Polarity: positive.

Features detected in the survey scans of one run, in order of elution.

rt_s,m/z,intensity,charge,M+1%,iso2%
313,323.120,6.2e1,-,-,-
313,565.102,4.9e1,-,-,-
313,477.253,4.3e1,-,-,-
313,547.155,3.3e1,-,-,-
313,513.116,1.6e1,-,-,-
313,357.124,4.1e1,-,-,-
313,521.153,2.1e1,-,-,-
313,171.994,1.5e1,-,-,-
314,111.022,3.4e1,-,-,-
314,130.013,1.8e1,-,-,-
314,802.172,1.3e1,-,-,-
314,141.963,4.1e1,-,-,-
316,177.054,2.0e1,-,-,-
316,130.970,5.4e1,-,-,-
318,588.038,6.9e1,-,-,-
318,592.014,5.1e1,-,-,-
318,332.074,2.9e1,-,-,-
318,1038.092,6.9e1,-,-,-
318,477.114,2.6e1,-,-,-
318,353.076,1.8e1,-,-,-
319,492.096,8.4e1,-,-,-
319,771.150,4.8e1,-,-,-
319,1009.136,3.1e1,-,-,-
319,465.107,5.8e1,-,-,-
320,214.180,5.1e1,-,-,-
321,565.116,2.1e1,-,-,-
321,667.101,5.8e1,-,-,-
321,111.989,1.9e1,-,-,-
322,158.002,3.5e1,-,-,-
323,130.009,1.5e1,-,-,-
323,837.236,1.4e1,-,-,-
323,186.956,3.7e1,-,-,-
323,110.021,1.5e1,-,-,-
324,486.225,6.4e1,-,-,-
324,163.132,1.8e1,-,-,-
325,158.006,3.0e1,-,-,-
325,846.146,2.6e1,-,-,-
325,115.974,1.5e1,-,-,-
326,171.992,1.7e1,-,-,-
328,483.126,1.7e1,-,-,-
